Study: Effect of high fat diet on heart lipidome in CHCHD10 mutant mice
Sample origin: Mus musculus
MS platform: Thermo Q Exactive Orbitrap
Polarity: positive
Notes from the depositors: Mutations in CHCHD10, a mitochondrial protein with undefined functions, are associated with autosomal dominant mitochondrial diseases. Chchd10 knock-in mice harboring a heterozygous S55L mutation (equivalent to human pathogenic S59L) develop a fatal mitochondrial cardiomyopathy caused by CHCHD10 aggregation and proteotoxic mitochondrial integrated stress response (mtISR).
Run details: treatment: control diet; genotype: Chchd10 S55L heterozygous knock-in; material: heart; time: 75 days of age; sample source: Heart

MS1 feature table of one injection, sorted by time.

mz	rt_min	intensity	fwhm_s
871.8103	25.13	2.8e5	10
1028.9548	25.13	2.6e5	11
415.2114	25.13	2.2e5	169
563.5394	25.15	4.4e6	9
867.7771	25.15	2.9e6	9
845.7950	25.15	1.1e6	7
990.8841	25.15	8.0e5	11
883.7493	25.15	3.1e5	5
841.7611	25.17	1.8e6	9
984.8929	25.17	1.8e6	12
819.7788	25.17	7.6e5	7
920.8996	25.17	5.3e5	7
1042.9708	25.17	2.5e5	11
857.7334	25.17	2.2e5	6
810.7899	25.19	1.7e6	7
537.5232	25.19	1.5e6	7
1016.9567	25.19	5.8e5	9
963.8321	25.19	5.5e5	11
1002.9412	25.19	4.1e5	9
815.7450	25.19	3.4e5	9
739.0560	25.19	2.5e5	153
1016.8992	25.19	2.3e5	12
964.8709	25.21	2.1e6	9
937.8166	25.21	1.2e6	9
662.9482	25.21	1.0e6	170
736.0619	25.21	4.0e5	165
969.8223	25.21	2.6e5	9
953.7923	25.21	2.2e5	7
911.8017	25.23	1.5e6	9
990.9406	25.23	6.9e5	7
976.9250	25.23	4.9e5	9
927.7763	25.23	2.9e5	7
633.5316	25.23	2.2e5	164
607.5658	25.23	2.1e5	10
885.7873	25.25	6.1e5	9
964.9238	25.25	3.0e5	10
1035.9121	25.25	2.1e5	21
389.3455	25.25	2.0e5	190
940.8678	25.27	2.1e6	13
510.5608	25.27	2.6e5	7
914.8526	25.29	2.2e6	13
919.8076	25.29	3.2e5	11
501.4087	25.29	2.5e5	168
945.8222	25.29	2.5e5	13
1127.0615	25.31	2.0e6	9
966.8827	25.31	1.1e6	16
1010.9085	25.31	6.0e5	17
895.8514	25.31	4.3e5	16
1036.9229	25.31	3.1e5	13
946.8781	25.33	1.3e6	11
972.8933	25.33	7.0e5	12
920.8627	25.35	1.2e6	12
632.5285	25.35	5.2e5	169
675.6777	25.37	2.7e6	6
680.6330	25.37	1.1e6	6
1026.9953	25.37	7.8e5	6
894.8471	25.37	7.4e5	17
1011.9125	25.37	4.4e5	16
668.6341	25.39	9.8e5	7
758.5695	25.39	7.4e5	5
942.8831	25.39	7.3e5	27
784.5850	25.39	5.5e5	5
782.5701	25.39	4.3e5	5
789.6182	25.39	4.2e5	47
673.5892	25.39	4.1e5	7
750.5589	25.39	4.0e5	191
738.0586	25.39	3.8e5	182
835.6037	25.39	3.4e5	5
1019.9583	25.39	3.0e5	5
808.5841	25.39	2.8e5	5
680.4804	25.39	2.5e5	164
386.3778	25.39	2.3e5	9
806.5689	25.39	2.1e5	6
766.5352	25.39	2.0e5	28
890.8533	25.43	3.3e6	10
1018.9177	25.43	2.9e5	10
921.8235	25.43	2.7e5	10
864.8375	25.45	4.4e6	9
986.9102	25.45	1.7e6	11
916.8687	25.45	1.7e6	11
591.5712	25.45	1.1e6	9
869.7930	25.45	8.8e5	9
895.8083	25.45	5.9e5	9
847.8114	25.45	3.2e5	7
948.9325	25.45	2.3e5	9
960.8947	25.47	2.9e6	11
570.4576	25.47	2.2e5	154
838.8221	25.49	1.1e6	9
565.5549	25.49	7.0e5	9
992.9008	25.49	4.8e5	25
965.8492	25.49	2.9e5	10
843.7774	25.49	2.6e5	9
934.8791	25.51	2.5e6	10
737.0574	25.51	6.9e5	258
939.8328	25.51	2.4e5	10
810.6010	25.53	1.6e6	5
760.5850	25.53	1.4e6	5
834.6009	25.53	1.0e6	5
758.5701	25.53	7.0e5	5
784.5850	25.53	6.2e5	5
768.5537	25.53	5.7e5	81
734.5701	25.53	4.0e5	6
782.5706	25.53	3.9e5	5
793.5575	25.53	3.0e5	11
1193.1103	25.53	2.1e5	9
909.8674	25.56	1.1e6	10
968.9006	25.56	7.3e5	12
994.9148	25.58	3.3e5	15
922.8795	25.60	7.2e5	16
943.8883	25.60	5.2e5	21
1038.9404	25.60	2.4e5	14
948.8947	25.64	6.4e5	15
974.9102	25.64	5.1e5	14
1178.0994	25.64	2.5e5	7
529.4403	25.68	3.1e5	150
970.9157	25.70	3.5e5	12
944.9010	25.72	7.1e5	12
515.4253	25.72	3.8e5	165
918.8855	25.74	1.4e6	10
1014.9414	25.74	2.7e5	14
923.8403	25.74	2.5e5	10
619.6028	25.76	3.3e5	10
892.8700	25.78	1.4e6	9
988.9268	25.78	9.5e5	11
897.8250	25.78	3.2e5	9
962.9111	25.80	9.2e5	13
593.5871	25.80	2.7e5	9
866.8544	25.83	5.0e5	9
936.8957	25.85	8.1e5	18
996.9328	25.85	2.1e5	11
950.9120	25.91	5.3e5	18
976.9266	25.95	3.0e5	15
972.9332	26.01	2.9e5	11
946.9176	26.06	6.3e5	10
964.9249	26.08	3.7e5	32
920.9017	26.10	5.3e5	10
1016.9577	26.10	2.4e5	11
990.9427	26.14	3.0e5	14
890.8907	26.39	2.3e5	10
371.1626	26.81	2.0e5	141
553.3900	27.38	4.7e5	10
365.1056	27.38	3.4e5	12
524.3715	27.42	4.5e5	6
634.8761	27.42	3.7e5	6
447.9040	27.42	2.3e5	12
583.8794	27.42	2.1e5	7
719.8540	27.42	2.1e5	10
792.5530	27.44	3.2e6	5
768.5536	27.44	3.1e6	5
876.8000	27.44	2.0e6	5
902.8153	27.44	1.9e6	5
744.5542	27.44	1.9e6	5
900.8003	27.44	1.5e6	5
874.7845	27.44	1.5e6	5
833.5852	27.44	1.4e6	5
599.5035	27.44	1.3e6	7
813.6870	27.44	1.1e6	7
812.6542	27.44	1.1e6	5
829.7971	27.44	1.0e6	5
787.6666	27.44	1.0e6	7
746.5678	27.44	9.7e5	5
601.5193	27.44	8.7e5	7
430.9136	27.44	8.6e5	10
815.6984	27.44	8.6e5	6
850.7842	27.44	8.5e5	5
848.7696	27.44	7.8e5	5
498.9014	27.44	6.7e5	7
362.9261	27.44	6.7e5	9
393.2974	27.44	6.4e5	12
331.9886	27.44	6.1e5	6
497.4798	27.44	5.9e5	6
759.6340	27.44	5.5e5	5
566.8890	27.44	5.5e5	6
702.8639	27.44	5.2e5	7
897.7295	27.44	5.0e5	5
836.5476	27.44	4.9e5	5
923.7450	27.44	4.7e5	5
577.5190	27.44	4.7e5	5
801.6843	27.44	4.3e5	7
603.5347	27.44	4.1e5	6
921.7296	27.44	3.9e5	5
907.7709	27.44	3.9e5	7
638.5717	27.44	3.8e5	5
881.7564	27.44	3.8e5	7
395.4108	27.44	3.7e5	7
895.7150	27.44	3.7e5	5
838.8385	27.44	3.6e5	5
905.7562	27.44	3.6e5	6
879.7408	27.44	3.4e5	7
770.8514	27.44	3.3e5	7
817.6101	27.44	3.2e5	9
537.5358	27.44	3.1e5	7
610.5402	27.44	3.0e5	5
612.5563	27.44	2.9e5	5
993.9524	27.44	2.9e5	6
850.7275	27.44	2.8e5	6
569.3643	27.44	2.8e5	7
838.5595	27.44	2.7e5	6
636.5563	27.44	2.6e5	5
871.7138	27.44	2.5e5	5
